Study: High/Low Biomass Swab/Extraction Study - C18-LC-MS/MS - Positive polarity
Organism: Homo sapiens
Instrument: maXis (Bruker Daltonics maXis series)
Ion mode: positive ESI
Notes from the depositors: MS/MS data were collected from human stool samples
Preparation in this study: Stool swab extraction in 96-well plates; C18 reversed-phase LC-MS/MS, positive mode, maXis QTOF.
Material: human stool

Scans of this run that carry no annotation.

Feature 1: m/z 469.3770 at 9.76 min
{"ms2": [[104.9726,11],[172.0999,17],[175.1492,13],[223.1993,13],[226.1107,12],[226.9481,10],[237.0198,12],[287.1725,22],[331.1556,9],[337.1085,10],[352.0247,12],[369.2250,11],[412.4079,10],[430.3315,10],[467.2507,15],[467.3451,10],[467.4038,21],[469.3774,100]]}

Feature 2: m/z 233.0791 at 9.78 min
{"ms2": [[86.0647,5],[87.0469,5],[99.0522,5],[107.9666,5],[110.0590,4],[123.0817,5],[136.1170,6],[148.1145,7],[155.0759,1],[163.0822,4],[172.0950,12],[173.1102,7],[189.1647,5],[204.0799,5],[205.1436,5],[215.1264,3],[218.0905,6],[233.0802,100]]}

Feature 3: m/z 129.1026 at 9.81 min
{"ms2": [[113.0726,5],[129.1040,100]]}

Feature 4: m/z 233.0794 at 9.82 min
{"ms2": [[86.1015,5],[87.0416,4],[134.0902,3],[150.1051,3],[158.0861,3],[172.0969,14],[172.2173,1],[173.0871,4],[174.0722,3],[175.0678,4],[188.1160,4],[190.1150,3],[190.8969,3],[191.0946,2],[192.8990,2],[199.1284,1],[202.0880,3],[233.0802,100]]}

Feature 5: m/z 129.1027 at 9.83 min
{"ms2": [[95.0818,13],[101.0028,17],[129.1039,100]]}

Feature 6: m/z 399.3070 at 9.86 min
{"ms2": [[93.0743,14],[103.0795,10],[163.0008,13],[173.0951,10],[200.1425,11],[216.9262,15],[249.1045,9],[262.1523,10],[266.0554,12],[271.1057,13],[274.1455,9],[282.2833,12],[297.3026,19],[327.2058,11],[355.0004,12],[384.1812,10],[397.2962,12],[399.3095,100]]}

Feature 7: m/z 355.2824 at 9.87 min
{"ms2": [[105.0733,8],[124.0873,8],[133.0562,8],[192.0826,11],[229.0743,8],[268.1155,10],[296.2957,7],[305.0139,10],[310.2026,14],[310.3637,7],[310.8262,10],[311.9489,8],[320.2626,10],[321.2383,8],[338.3290,9],[353.2156,10],[353.3485,23],[355.2812,100]]}

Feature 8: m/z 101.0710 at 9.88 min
{"ms2": [[99.3928,36],[101.0723,100]]}

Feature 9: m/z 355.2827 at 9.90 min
{"ms2": [[83.0846,12],[147.0592,18],[158.9683,20],[183.0491,15],[207.1136,14],[218.9285,16],[226.9503,10],[242.2279,12],[283.1666,12],[283.2570,14],[309.2970,11],[311.1425,12],[338.2823,15],[353.3098,14],[353.3239,12],[353.3529,27],[353.3962,14],[355.2845,100]]}

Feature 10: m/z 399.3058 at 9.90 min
{"ms2": [[132.9946,14],[162.9962,12],[174.1068,13],[184.8855,12],[194.1497,12],[212.0960,11],[254.1069,12],[261.1098,15],[262.1144,11],[270.1057,11],[296.2942,14],[352.8022,12],[355.1925,13],[356.2612,11],[375.2562,13],[393.9232,15],[397.3440,13],[399.3101,100]]}

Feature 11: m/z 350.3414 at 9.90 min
{"ms2": [[85.0992,11],[109.1081,11],[111.1193,8],[122.1068,8],[123.1217,14],[151.0972,15],[154.1270,9],[184.8990,11],[216.9196,9],[223.1228,10],[228.9756,8],[293.1359,8],[294.0693,8],[303.3171,14],[307.2410,8],[333.2040,10],[348.1877,9],[350.3458,100]]}

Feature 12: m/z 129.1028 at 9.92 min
{"ms2": [[85.0957,5],[129.1036,100]]}

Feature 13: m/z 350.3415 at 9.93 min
{"ms2": [[86.1075,13],[96.0931,14],[111.0986,12],[114.0964,12],[123.1185,13],[158.9673,30],[205.2014,12],[224.2026,12],[281.0768,15],[290.1418,13],[294.1517,16],[305.3036,17],[315.3092,16],[319.2935,13],[321.3250,16],[322.3418,14],[334.3016,14],[350.3423,100]]}

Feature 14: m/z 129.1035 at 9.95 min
{"ms2": [[88.0759,13],[129.1021,100]]}

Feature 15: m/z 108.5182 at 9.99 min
{"ms2": [[86.0036,26],[87.0037,35],[89.0093,24],[89.0224,5],[89.9324,18],[90.1138,4],[90.9025,12],[95.0121,20],[96.0110,52],[96.0713,10],[96.0849,4],[97.0011,11],[97.0462,6],[98.0134,100],[98.9988,7]]}

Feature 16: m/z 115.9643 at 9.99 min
{"ms2": [[74.9434,6],[92.9326,6],[93.0131,5],[94.0109,12],[95.0238,10],[97.9905,8],[98.9608,11],[101.0229,12],[105.9475,9],[113.9633,12],[115.9646,100]]}

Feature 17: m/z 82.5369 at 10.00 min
{"ms2": [[77.9963,19],[79.0173,100],[80.0370,25],[81.0134,4],[81.0313,25]]}

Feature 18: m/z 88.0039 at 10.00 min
{"ms2": [[74.9967,39],[75.9987,27],[76.9986,45],[77.9975,82],[79.0180,36],[79.9966,38],[84.0004,40],[84.9451,37],[86.0058,100],[86.0223,44],[88.0049,48]]}

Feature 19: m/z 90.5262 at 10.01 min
{"ms2": [[74.9382,3],[75.0080,3],[78.0008,7],[79.0180,53],[84.9927,3],[87.0037,31],[88.0234,100],[89.0012,7]]}

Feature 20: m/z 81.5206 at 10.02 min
{"ms2": [[79.0178,100],[79.0427,4],[80.0126,4]]}
